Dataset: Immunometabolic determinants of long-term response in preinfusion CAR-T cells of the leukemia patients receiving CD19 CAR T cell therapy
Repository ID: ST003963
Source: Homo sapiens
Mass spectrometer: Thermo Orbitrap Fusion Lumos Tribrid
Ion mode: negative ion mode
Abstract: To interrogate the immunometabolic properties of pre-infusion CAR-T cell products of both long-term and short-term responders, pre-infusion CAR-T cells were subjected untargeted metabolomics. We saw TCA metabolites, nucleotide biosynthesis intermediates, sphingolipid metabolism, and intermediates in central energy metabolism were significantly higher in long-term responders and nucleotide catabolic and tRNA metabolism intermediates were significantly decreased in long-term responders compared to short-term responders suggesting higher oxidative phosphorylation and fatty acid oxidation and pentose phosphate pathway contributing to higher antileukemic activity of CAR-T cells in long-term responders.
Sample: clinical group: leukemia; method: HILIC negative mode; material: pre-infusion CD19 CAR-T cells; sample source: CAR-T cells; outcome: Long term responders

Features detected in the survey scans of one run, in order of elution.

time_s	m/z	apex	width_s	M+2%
128	87.0087	3.0e5	33	-
128	112.9898	1.6e5	17	-
128	228.9805	5.8e4	173	-
128	310.9020	4.1e4	57	-
129	227.9730	1.3e5	180	-
129	147.9465	9.2e4	112	-
129	305.9868	3.5e4	19	-
129	116.9724	3.1e4	65	-
129	178.9838	2.9e4	77	-
129	201.6862	7.1e4	6	-
129	202.4755	6.8e4	5	-
129	127.8973	4.0e4	75	-
130	93.0094	3.1e5	8	-
130	202.0612	2.0e5	7	-
130	202.0571	1.2e5	7	-
131	275.0358	3.3e4	72	-
132	125.9289	5.3e4	128	-
132	261.1342	5.2e4	21	-
132	215.0417	3.2e4	10	-
133	89.0244	2.7e5	8	-
133	112.9991	2.6e5	6	-
133	137.0948	3.9e4	13	-
133	112.9897	1.5e5	12	-
133	131.0350	6.4e4	12	-
133	234.9215	5.0e4	72	-
134	316.9820	2.9e4	30	-
135	116.9342	2.9e5	7	-
135	202.1121	5.0e4	3	-
135	118.9328	4.1e4	114	-
135	182.0092	2.8e4	88	-
136	116.0254	1.5e5	30	-
136	94.9806	2.3e5	11	-
136	123.9021	2.3e5	14	-
137	112.9811	5.4e4	6	-
137	112.9991	2.6e5	5	-
137	160.8683	3.2e4	51	-
138	113.9942	7.2e4	2	-
138	115.0400	3.1e5	5	-
138	256.9610	1.9e5	80	-
139	239.0672	5.9e4	198	-
139	202.0574	1.3e5	8	-
139	129.0306	1.1e5	184	-
139	292.8914	6.8e4	67	-
139	178.2920	4.4e4	3	-
140	87.0087	2.8e5	3	-
140	137.9447	3.3e4	10	-
140	80.9168	2.0e5	4	-
140	202.0452	5.3e4	7	-
140	202.1083	4.8e4	3	-
140	276.9313	3.3e4	49	-
140	202.1135	3.1e4	6	-
141	201.6834	9.3e4	10	-
141	113.9942	7.9e4	5	-
141	103.0037	4.3e4	87	-
141	95.9523	2.7e4	31	-
143	94.0047	3.9e4	125	-
143	268.9423	2.7e4	61	-
143	115.0400	2.9e5	3	-
143	263.9397	2.6e5	165	-
143	139.9381	2.5e5	4	-
143	288.0089	1.0e5	34	-
143	161.0105	6.6e4	148	-
143	243.1600	6.5e4	33	-
143	131.0349	5.4e4	7	-
143	268.9631	5.1e4	78	-
143	288.0183	4.7e4	170	-
143	89.8136	3.9e4	37	-
143	222.1575	2.8e4	20	-
143	229.1075	2.8e4	31	-
144	94.9806	2.2e5	14	-
144	112.9892	1.6e5	12	-
144	158.9450	4.7e4	20	-
144	113.9942	7.3e4	5	-
145	115.0400	2.9e5	2	-
145	202.0377	3.6e4	10	-
146	112.9898	1.6e5	15	-
146	158.9464	5.1e4	9	-
146	85.0062	3.6e4	7	-
146	168.0666	3.9e4	44	-
147	93.0094	3.0e5	11	-
147	112.9991	2.7e5	10	-
147	112.9826	5.6e4	9	-
148	201.6859	9.5e4	5	-
148	111.0312	2.8e4	76	-
148	131.0349	5.5e4	6	-
148	103.9567	4.1e4	115	-
148	202.1159	3.7e4	11	-
149	139.9381	2.2e5	16	-
149	173.9575	4.0e4	81	-
149	251.1482	3.4e4	163	-
150	288.0014	7.4e4	6	-
151	88.0147	2.8e4	5	-
151	89.0244	2.5e5	27	-
151	140.9862	4.6e4	46	-
152	194.9060	1.5e5	2	-
152	232.9794	3.3e4	9	-
152	258.9206	2.8e4	7	-
152	202.4746	6.9e4	18	-
154	202.0550	7.2e4	4	-
155	202.0643	3.1e5	15	-
